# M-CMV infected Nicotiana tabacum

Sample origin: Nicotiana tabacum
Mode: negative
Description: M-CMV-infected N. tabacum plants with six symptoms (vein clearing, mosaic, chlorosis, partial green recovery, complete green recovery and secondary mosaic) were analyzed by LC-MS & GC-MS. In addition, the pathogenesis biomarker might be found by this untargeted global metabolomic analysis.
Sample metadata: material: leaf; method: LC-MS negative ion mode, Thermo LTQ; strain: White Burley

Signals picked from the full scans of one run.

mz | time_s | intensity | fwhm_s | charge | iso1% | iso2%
578.4 | 240 | 9.1e2 | 5 | - | - | -
405.2 | 240 | 7.7e2 | 7 | - | - | -
841.4 | 240 | 3.1e3 | 2 | 1 | 52 | 26
489.4 | 240 | 3.0e3 | 2 | 1 | 34 | -
818.3 | 240 | 2.6e3 | 29 | - | - | -
111.1 | 240 | 2.1e3 | 7 | - | - | -
409.2 | 240 | 1.8e3 | 3 | - | - | -
864.5 | 240 | 1.2e3 | 2 | - | - | -
625.3 | 240 | 9.8e2 | 7 | - | - | -
272.4 | 240 | 9.8e2 | 3 | - | - | -
534.4 | 240 | 8.7e2 | 7 | - | - | -
463.2 | 240 | 8.4e2 | 3 | - | - | -
390.3 | 240 | 7.7e2 | 8 | - | - | -
267.2 | 241 | 1.4e3 | 12 | - | - | -
849.5 | 241 | 8.6e2 | 6 | - | - | -
265.1 | 241 | 4.4e3 | 2 | - | - | -
563.3 | 241 | 1.6e3 | 2 | - | - | -
367.1 | 241 | 9.8e2 | 5 | - | - | -
452.9 | 241 | 8.2e2 | 4 | - | - | -
457.1 | 241 | 7.3e2 | 3 | - | - | -
634.5 | 242 | 3.3e3 | 4 | - | - | -
889.1 | 242 | 1.8e3 | 4 | - | - | -
178.1 | 242 | 1.4e3 | 12 | - | - | -
598.1 | 242 | 9.0e2 | 11 | - | - | -
407.2 | 242 | 8.8e2 | 5 | - | - | -
674.8 | 242 | 2.4e3 | 4 | - | - | -
455.2 | 242 | 2.0e3 | 3 | - | - | -
393.3 | 242 | 2.0e3 | 3 | - | - | -
310.2 | 242 | 1.8e3 | 3 | - | - | -
316.8 | 242 | 9.7e2 | 6 | - | - | -
476.5 | 242 | 9.4e2 | 5 | - | - | -
236.3 | 242 | 8.7e2 | 5 | - | - | -
474.4 | 243 | 3.0e3 | 4 | 1 | 36 | -
523.3 | 243 | 9.3e2 | 7 | 1 | 42 | -
804.9 | 243 | 8.5e2 | 6 | - | - | -
436.7 | 243 | 8.4e2 | 2 | - | - | -
520.6 | 243 | 8.2e2 | 4 | - | - | -
395.2 | 243 | 5.2e3 | 2 | - | - | -
491.3 | 243 | 2.0e3 | 3 | 1 | 44 | -
451.4 | 243 | 1.2e3 | 7 | - | - | -
430.4 | 243 | 8.8e2 | 7 | - | - | -
406.3 | 243 | 8.6e2 | 2 | - | - | -
477.2 | 243 | 8.2e2 | 11 | - | - | -
770.6 | 243 | 7.5e2 | 16 | 1 | 54 | -
517.3 | 244 | 3.7e3 | 2 | 1 | 35 | 29
577.5 | 244 | 1.7e3 | 5 | 1 | 56 | -
607.6 | 244 | 1.3e3 | 2 | 1 | 60 | -
967.4 | 244 | 1.2e3 | 4 | - | - | -
365.4 | 244 | 8.1e2 | 7 | - | - | -
408.6 | 244 | 7.9e2 | 10 | - | - | -
837.4 | 244 | 3.3e3 | 2 | 1 | 24 | -
450.2 | 244 | 1.7e3 | 5 | - | - | -
350.7 | 244 | 1.1e3 | 6 | - | - | -
510.6 | 244 | 1.0e3 | 6 | - | - | -
258.6 | 244 | 9.9e2 | 15 | - | - | -
967.0 | 244 | 9.8e2 | 3 | - | - | -
580.5 | 244 | 7.3e2 | 10 | - | - | -
285.3 | 245 | 2.5e3 | 2 | - | - | -
564.5 | 245 | 2.3e3 | 4 | - | - | -
266.7 | 245 | 1.7e3 | 10 | - | - | -
211.1 | 245 | 1.3e3 | 5 | - | - | -
453.2 | 245 | 1.2e3 | 3 | 1 | 35 | -
212.1 | 245 | 9.7e2 | 49 | - | - | -
424.4 | 245 | 8.6e2 | 3 | - | - | -
457.4 | 245 | 8.3e2 | 4 | - | - | -
265.1 | 245 | 2.5e3 | 3 | - | - | -
326.3 | 245 | 1.7e3 | 6 | - | - | -
651.5 | 245 | 1.5e3 | 2 | - | - | -
264.2 | 245 | 1.1e3 | 9 | - | - | -
807.1 | 245 | 1.1e3 | 3 | - | - | -
769.6 | 245 | 8.9e2 | 5 | - | - | -
731.5 | 245 | 7.9e2 | 6 | - | - | -
323.2 | 245 | 2.0e3 | 7 | - | - | -
373.1 | 245 | 1.5e3 | 8 | - | - | -
832.5 | 245 | 1.3e3 | 2 | 1 | 45 | -
303.3 | 245 | 1.1e3 | 4 | - | - | -
340.3 | 245 | 1.0e3 | 4 | - | - | -
304.2 | 245 | 8.9e2 | 2 | - | - | -
602.5 | 245 | 8.4e2 | 6 | - | - | -
220.1 | 246 | 2.0e3 | 2 | - | - | -
471.3 | 246 | 1.4e3 | 3 | - | - | -
339.3 | 246 | 9.2e2 | 8 | - | - | -
403.2 | 246 | 7.6e2 | 6 | - | - | -
470.5 | 247 | 1.8e3 | 4 | - | - | -
715.2 | 247 | 1.4e3 | 2 | - | - | -
831.5 | 247 | 1.1e3 | 6 | 1 | 65 | -
565.0 | 247 | 1.0e3 | 8 | - | - | -
846.2 | 247 | 8.9e2 | 7 | - | - | -
386.7 | 247 | 7.6e2 | 6 | - | - | -
462.4 | 247 | 7.3e2 | 16 | - | - | -
440.7 | 247 | 1.2e3 | 2 | - | - | -
338.5 | 247 | 8.0e2 | 6 | - | - | -
544.2 | 247 | 7.9e2 | 7 | - | - | -
848.6 | 247 | 7.2e2 | 6 | - | - | -
250.7 | 247 | 3.4e3 | 10 | - | - | -
585.1 | 247 | 1.0e3 | 15 | - | - | -
459.1 | 247 | 1.0e3 | 4 | - | - | -
640.1 | 247 | 7.2e2 | 5 | - | - | -
369.3 | 248 | 1.7e3 | 3 | - | - | -
370.3 | 248 | 1.1e3 | 6 | - | - | -
739.5 | 248 | 8.3e2 | 5 | - | - | -
576.6 | 248 | 8.2e2 | 5 | - | - | -
472.4 | 248 | 4.4e3 | 8 | 1 | 36 | -
521.1 | 248 | 3.4e3 | 2 | 1 | 29 | -
263.2 | 248 | 3.1e3 | 2 | - | - | -
587.0 | 248 | 2.1e3 | 2 | - | - | -
635.4 | 248 | 1.3e3 | 2 | - | - | -
597.3 | 248 | 1.2e3 | 4 | - | - | -
375.3 | 248 | 1.1e3 | 4 | - | - | -
96.1 | 248 | 1.0e3 | 6 | - | - | -
317.7 | 248 | 9.4e2 | 3 | - | - | -
511.0 | 248 | 9.1e2 | 6 | - | - | -
713.7 | 248 | 7.3e2 | 6 | - | - | -
325.3 | 249 | 4.2e3 | 5 | - | - | -
311.3 | 249 | 1.5e3 | 6 | - | - | -
869.3 | 249 | 1.1e3 | 3 | - | - | -
252.5 | 249 | 9.7e2 | 4 | - | - | -
712.6 | 249 | 8.1e2 | 5 | - | - | -
439.3 | 249 | 8.0e2 | 8 | - | - | -
531.3 | 249 | 7.5e2 | 8 | - | - | -
690.3 | 249 | 7.2e2 | 4 | - | - | -
817.2 | 249 | 7.2e2 | 4 | - | - | -
823.6 | 249 | 1.2e3 | 4 | - | - | -
493.0 | 249 | 9.7e2 | 4 | - | - | -
127.0 | 250 | 4.6e3 | 124 | - | - | -
220.1 | 250 | 2.0e3 | 2 | - | - | -
733.3 | 250 | 1.9e3 | 3 | 1 | 46 | -
938.2 | 250 | 1.6e3 | 4 | - | - | -
270.3 | 250 | 1.3e3 | 7 | - | - | -
402.4 | 250 | 1.1e3 | 6 | - | - | -
533.1 | 250 | 9.9e2 | 4 | - | - | -
827.5 | 250 | 9.3e2 | 3 | - | - | -
426.0 | 250 | 9.2e2 | 3 | - | - | -
661.8 | 250 | 9.0e2 | 2 | - | - | -
562.0 | 250 | 8.6e2 | 7 | - | - | -
688.6 | 250 | 7.8e2 | 3 | - | - | -
236.1 | 250 | 7.6e2 | 5 | - | - | -
829.0 | 250 | 7.3e2 | 5 | - | - | -
204.1 | 250 | 4.8e3 | 2 | - | - | -
364.5 | 250 | 1.2e3 | 3 | - | - | -
218.2 | 250 | 1.0e3 | 3 | - | - | -
487.4 | 250 | 8.8e2 | 4 | - | - | -
513.1 | 250 | 8.2e2 | 6 | - | - | -
548.7 | 250 | 7.9e2 | 3 | - | - | -
365.0 | 251 | 3.8e3 | 2 | - | - | -
433.0 | 251 | 3.5e3 | 2 | - | - | -
389.1 | 251 | 2.8e3 | 3 | - | - | -
316.2 | 251 | 2.7e3 | 2 | - | - | -
700.4 | 251 | 2.1e3 | 3 | - | - | -
390.2 | 251 | 1.9e3 | 4 | - | - | -
434.3 | 251 | 1.1e3 | 11 | - | - | -
943.3 | 251 | 1.0e3 | 6 | - | - | -
704.3 | 251 | 7.9e2 | 5 | - | - | -
739.3 | 251 | 7.8e2 | 3 | - | - | -
320.4 | 251 | 7.5e2 | 6 | - | - | -
674.3 | 251 | 7.2e2 | 15 | - | - | -
341.1 | 251 | 3.7e3 | 2 | 1 | 36 | -
541.5 | 251 | 2.1e3 | 2 | - | - | -
679.2 | 251 | 1.5e3 | 4 | - | - | -
721.3 | 251 | 1.4e3 | 3 | - | - | -
455.3 | 251 | 1.3e3 | 5 | - | - | -
705.4 | 251 | 1.2e3 | 6 | - | - | -
561.2 | 251 | 1.1e3 | 9 | - | - | -
414.3 | 251 | 1.0e3 | 8 | - | - | -
427.3 | 251 | 9.3e2 | 11 | - | - | -
764.9 | 251 | 7.6e2 | 5 | - | - | -
154.2 | 252 | 4.4e3 | 3 | - | - | -
804.5 | 252 | 2.8e3 | 6 | - | - | -
250.3 | 252 | 2.8e3 | 5 | - | - | -
532.7 | 252 | 1.8e3 | 5 | - | - | -
489.4 | 252 | 1.7e3 | 2 | - | - | -
838.0 | 252 | 1.0e3 | 4 | - | - | -
646.6 | 252 | 9.0e2 | 2 | - | - | -
622.3 | 252 | 8.9e2 | 4 | - | - | -
516.7 | 252 | 8.9e2 | 3 | - | - | -
931.1 | 252 | 8.4e2 | 2 | - | - | -
763.6 | 252 | 7.3e2 | 3 | - | - | -
799.4 | 252 | 7.2e2 | 5 | - | - | -
153.1 | 252 | 3.5e3 | 3 | - | - | -
801.2 | 252 | 3.2e3 | 1 | - | - | -
447.3 | 252 | 1.6e3 | 6 | - | - | -
543.3 | 252 | 1.2e3 | 6 | - | - | -
296.4 | 252 | 1.2e3 | 4 | - | - | -
536.3 | 252 | 7.6e2 | 6 | - | - | -
323.2 | 253 | 3.6e3 | 2 | 1 | 36 | -
313.1 | 253 | 3.0e3 | 3 | - | - | -
111.1 | 253 | 2.3e3 | 7 | - | - | -
822.4 | 253 | 2.0e3 | 2 | - | - | -
824.4 | 253 | 1.1e3 | 3 | - | - | -
542.3 | 253 | 9.5e2 | 6 | - | - | -
722.9 | 253 | 8.2e2 | 5 | 1 | 59 | -
965.4 | 253 | 7.8e2 | 2 | - | - | -
421.3 | 253 | 7.3e2 | 8 | - | - | -
803.4 | 253 | 4.8e3 | 5 | - | - | -
405.2 | 253 | 2.1e3 | 3 | - | - | -
275.2 | 253 | 9.0e2 | 5 | - | - | -
393.2 | 253 | 8.3e2 | 8 | - | - | -
480.5 | 253 | 8.2e2 | 9 | - | - | -
585.0 | 253 | 8.2e2 | 3 | - | - | -
867.1 | 253 | 8.1e2 | 3 | - | - | -
723.3 | 253 | 7.9e2 | 5 | 1 | 62 | -
401.1 | 253 | 1.1e3 | 6 | - | - | -
231.0 | 253 | 9.8e2 | 6 | - | - | -
351.2 | 253 | 8.8e2 | 6 | - | - | -
467.3 | 254 | 2.0e3 | 2 | 1 | 43 | -
203.1 | 254 | 1.7e3 | 3 | - | - | -
264.5 | 254 | 1.5e3 | 6 | - | - | -
445.3 | 254 | 7.4e2 | 4 | - | - | -
271.2 | 254 | 1.2e3 | 4 | - | - | -
848.3 | 254 | 1.1e3 | 4 | - | - | -
448.6 | 254 | 1.0e3 | 3 | - | - | -
376.4 | 254 | 1.0e3 | 4 | - | - | -
236.5 | 254 | 1.0e3 | 6 | - | - | -
345.0 | 254 | 1.0e3 | 5 | - | - | -
817.3 | 254 | 9.3e2 | 8 | - | - | -
868.1 | 254 | 8.4e2 | 4 | - | - | -
321.2 | 255 | 5.9e3 | 2 | 1 | 23 | -
487.2 | 255 | 9.3e2 | 3 | - | - | -
649.3 | 255 | 7.6e2 | 8 | - | - | -
440.5 | 255 | 7.6e2 | 3 | - | - | -
819.4 | 255 | 5.1e3 | 2 | 1 | 56 | -
333.3 | 255 | 2.0e3 | 2 | - | - | -
644.7 | 255 | 1.6e3 | 4 | - | - | -
280.6 | 255 | 1.5e3 | 4 | - | - | -
645.4 | 255 | 1.4e3 | 4 | - | - | -
176.2 | 255 | 1.4e3 | 2 | - | - | -
395.1 | 255 | 1.3e3 | 3 | - | - | -
535.4 | 255 | 1.0e3 | 7 | - | - | -
756.5 | 255 | 8.3e2 | 4 | - | - | -
643.6 | 255 | 7.5e2 | 3 | - | - | -
403.3 | 256 | 3.8e3 | 2 | 1 | 26 | -
222.9 | 256 | 2.5e3 | 6 | - | - | -
425.1 | 256 | 1.1e3 | 8 | 1 | 45 | -
537.2 | 256 | 1.1e3 | 6 | - | - | -
293.2 | 256 | 9.9e2 | 15 | - | - | -
683.6 | 256 | 9.1e2 | 4 | 1 | 59 | -
660.0 | 256 | 8.0e2 | 5 | - | - | -
439.1 | 256 | 7.9e2 | 6 | - | - | -
531.4 | 256 | 7.7e2 | 3 | - | - | -
697.4 | 256 | 7.7e2 | 5 | - | - | -
491.2 | 256 | 7.4e2 | 7 | - | - | -
341.2 | 256 | 4.0e3 | 3 | - | - | -
325.3 | 256 | 2.3e3 | 4 | - | - | -
833.4 | 256 | 2.2e3 | 6 | 1 | 62 | -
356.5 | 257 | 1.8e3 | 10 | - | - | -
807.4 | 257 | 1.1e3 | 9 | 1 | 81 | -
843.6 | 257 | 9.8e2 | 5 | - | - | -
865.4 | 257 | 8.4e2 | 3 | - | - | -
215.0 | 257 | 2.3e3 | 3 | - | - | -
551.0 | 257 | 1.3e3 | 2 | - | - | -
86.1 | 257 | 1.2e3 | 4 | - | - | -
689.6 | 257 | 1.2e3 | 3 | - | - | -
510.8 | 257 | 1.1e3 | 4 | - | - | -
450.4 | 257 | 1.1e3 | 7 | - | - | -
846.3 | 257 | 8.5e2 | 15 | - | - | -
541.4 | 258 | 2.4e3 | 2 | 1 | 33 | -
501.1 | 258 | 1.2e3 | 3 | - | - | -
690.7 | 258 | 8.7e2 | 10 | - | - | -
874.0 | 258 | 7.2e2 | 3 | - | - | -
399.2 | 259 | 4.5e3 | 2 | 1 | 20 | -
451.3 | 259 | 1.5e3 | 3 | - | - | -
265.1 | 259 | 1.1e3 | 5 | - | - | -
346.4 | 259 | 8.3e2 | 6 | - | - | -
616.4 | 259 | 7.7e2 | 5 | - | - | -
967.5 | 259 | 7.6e2 | 4 | - | - | -
452.5 | 259 | 7.6e2 | 6 | - | - | -
349.3 | 259 | 2.0e3 | 3 | - | - | -
770.6 | 259 | 8.9e2 | 2 | - | - | -
484.9 | 259 | 8.6e2 | 12 | - | - | -
511.9 | 259 | 7.3e2 | 5 | - | - | -
671.6 | 259 | 7.3e2 | 4 | - | - | -
563.3 | 259 | 7.2e2 | 10 | - | - | -
204.2 | 260 | 9.6e2 | 9 | - | - | -
361.2 | 260 | 8.6e2 | 21 | - | - | -
386.9 | 260 | 8.2e2 | 9 | - | - | -
681.0 | 260 | 7.2e2 | 4 | - | - | -
344.3 | 260 | 1.1e3 | 9 | - | - | -
326.5 | 260 | 9.0e2 | 2 | - | - | -
384.9 | 260 | 8.5e2 | 6 | - | - | -
335.0 | 260 | 8.4e2 | 5 | - | - | -
815.5 | 260 | 8.2e2 | 3 | - | - | -
382.9 | 261 | 4.1e3 | 2 | - | - | -
715.0 | 261 | 1.8e3 | 2 | - | - | -
571.3 | 261 | 1.0e3 | 2 | - | - | -
538.7 | 261 | 9.7e2 | 5 | - | - | -
868.8 | 261 | 8.5e2 | 4 | - | - | -
595.5 | 261 | 7.7e2 | 8 | - | - | -
417.2 | 261 | 7.3e2 | 11 | - | - | -
660.4 | 261 | 2.9e3 | 2 | 1 | 46 | -
257.2 | 261 | 2.3e3 | 2 | - | - | -
539.2 | 261 | 1.6e3 | 3 | - | - | -
662.4 | 261 | 1.4e3 | 2 | - | - | -
359.3 | 261 | 9.7e2 | 7 | - | - | -
470.5 | 261 | 8.9e2 | 8 | - | - | -
247.0 | 261 | 8.7e2 | 12 | - | - | -
354.2 | 261 | 8.7e2 | 4 | - | - | -
471.6 | 261 | 8.6e2 | 3 | - | - | -
644.7 | 261 | 7.6e2 | 7 | - | - | -
420.4 | 261 | 7.6e2 | 4 | - | - | -
664.6 | 261 | 7.3e2 | 5 | - | - | -
646.0 | 262 | 8.3e2 | 5 | - | - | -
254.6 | 262 | 1.9e3 | 5 | - | - | -
266.9 | 262 | 1.7e3 | 13 | - | - | -
687.6 | 262 | 1.4e3 | 3 | 1 | 54 | -
228.2 | 262 | 1.2e3 | 6 | - | - | -
236.2 | 262 | 1.1e3 | 3 | - | - | -
445.4 | 262 | 9.4e2 | 2 | - | - | -
370.6 | 262 | 9.2e2 | 7 | - | - | -
369.1 | 262 | 7.8e2 | 11 | - | - | -
140.1 | 262 | 7.5e2 | 49 | - | - | -
222.3 | 263 | 1.3e3 | 8 | - | - | -
761.3 | 263 | 1.0e3 | 7 | - | - | -
520.5 | 263 | 9.2e2 | 3 | - | - | -
668.6 | 263 | 8.2e2 | 5 | - | - | -
258.9 | 263 | 7.9e2 | 3 | - | - | -
835.4 | 263 | 2.2e3 | 2 | - | - | -
373.2 | 263 | 1.6e3 | 8 | - | - | -
415.3 | 263 | 1.3e3 | 5 | - | - | -
609.4 | 263 | 8.4e2 | 12 | - | - | -
286.6 | 263 | 7.8e2 | 5 | - | - | -
371.3 | 264 | 2.3e3 | 3 | - | - | -
531.3 | 264 | 1.2e3 | 3 | - | - | -
434.7 | 264 | 1.2e3 | 9 | - | - | -
319.4 | 264 | 1.1e3 | 7 | - | - | -
507.0 | 264 | 1.1e3 | 3 | - | - | -
621.5 | 264 | 8.5e2 | 5 | - | - | -
666.5 | 264 | 8.4e2 | 2 | - | - | -
413.1 | 265 | 5.0e3 | 2 | 1 | 25 | -
365.1 | 265 | 3.2e3 | 2 | 1 | 36 | -
409.3 | 265 | 2.3e3 | 2 | - | - | -
457.3 | 265 | 1.8e3 | 2 | - | - | -
367.2 | 265 | 1.7e3 | 2 | 1 | 37 | -
535.3 | 265 | 1.4e3 | 4 | - | - | -
391.2 | 265 | 1.3e3 | 3 | - | - | -
392.3 | 265 | 1.1e3 | 5 | - | - | -
518.7 | 265 | 8.6e2 | 3 | - | - | -
766.8 | 265 | 7.9e2 | 3 | - | - | -
963.7 | 265 | 7.8e2 | 8 | - | - | -
464.4 | 265 | 7.6e2 | 4 | - | - | -
435.1 | 265 | 4.6e3 | 2 | 1 | 25 | -
669.5 | 265 | 2.9e3 | 2 | 1 | 34 | -
681.5 | 265 | 2.4e3 | 3 | - | - | -
618.6 | 265 | 1.8e3 | 6 | - | - | -
703.4 | 265 | 1.1e3 | 3 | 1 | 61 | -
663.5 | 265 | 8.7e2 | 7 | - | - | -
607.4 | 265 | 7.8e2 | 18 | - | - | -
671.6 | 266 | 4.0e3 | 2 | 1 | 47 | -
825.4 | 266 | 5.7e3 | 2 | 1 | 54 | 26
401.2 | 266 | 5.0e3 | 2 | 1 | 12 | -
847.4 | 266 | 2.7e3 | 2 | 1 | 42 | 25
341.1 | 266 | 2.5e3 | 3 | - | - | -
863.5 | 266 | 1.8e3 | 3 | - | - | -
841.4 | 266 | 1.7e3 | 3 | - | - | -
885.4 | 266 | 1.1e3 | 3 | 1 | 73 | -
931.1 | 266 | 9.2e2 | 3 | - | - | -
907.3 | 266 | 8.8e2 | 3 | - | - | -
206.3 | 267 | 1.4e3 | 2 | - | - | -
869.5 | 267 | 1.0e3 | 5 | - | - | -
715.2 | 267 | 2.1e3 | 3 | - | - | -
531.4 | 267 | 1.8e3 | 2 | - | - | -
465.4 | 267 | 1.2e3 | 3 | - | - | -
799.5 | 267 | 1.2e3 | 2 | - | - | -
567.1 | 267 | 7.9e2 | 15 | - | - | -
250.5 | 267 | 2.6e3 | 4 | - | - | -
517.5 | 267 | 2.1e3 | 7 | 1 | 42 | -
569.5 | 267 | 1.5e3 | 4 | - | - | -
639.4 | 267 | 8.3e2 | 4 | - | - | -
265.0 | 267 | 7.8e2 | 5 | - | - | -
532.5 | 268 | 5.4e3 | 2 | 1 | 37 | 17
568.9 | 268 | 1.6e3 | 4 | - | - | -
660.5 | 268 | 1.4e3 | 5 | - | - | -
312.8 | 268 | 9.1e2 | 2 | - | - | -
362.3 | 268 | 2.5e3 | 2 | 1 | 40 | -
725.4 | 268 | 1.8e3 | 3 | - | - | -
949.2 | 268 | 1.2e3 | 3 | - | - | -
301.2 | 268 | 1.1e3 | 3 | - | - | -
440.9 | 268 | 1.1e3 | 2 | - | - | -
377.2 | 268 | 9.6e2 | 3 | - | - | -
662.2 | 268 | 8.3e2 | 9 | - | - | -
560.6 | 268 | 7.6e2 | 9 | - | - | -
407.2 | 268 | 7.6e2 | 8 | - | - | -
582.5 | 269 | 1.2e3 | 5 | 1 | 49 | -
439.2 | 269 | 1.2e3 | 3 | - | - | -
375.3 | 269 | 9.5e2 | 9 | - | - | -
845.5 | 269 | 9.1e2 | 3 | - | - | -
378.8 | 269 | 8.2e2 | 3 | - | - | -
482.4 | 269 | 2.4e3 | 2 | - | - | -
391.1 | 269 | 1.2e3 | 4 | - | - | -
447.2 | 269 | 1.0e3 | 7 | - | - | -
387.1 | 269 | 9.9e2 | 5 | - | - | -
475.4 | 269 | 8.6e2 | 3 | - | - | -
589.1 | 269 | 8.2e2 | 2 | - | - | -
396.3 | 269 | 8.2e2 | 5 | - | - | -
662.7 | 269 | 8.1e2 | 8 | - | - | -
305.2 | 270 | 3.0e3 | 3 | - | - | -
96.3 | 270 | 2.5e3 | 5 | - | - | -
435.3 | 270 | 1.7e3 | 3 | - | - | -
264.4 | 270 | 1.6e3 | 11 | - | - | -
449.4 | 270 | 1.3e3 | 4 | - | - | -
477.2 | 270 | 1.1e3 | 3 | - | - | -
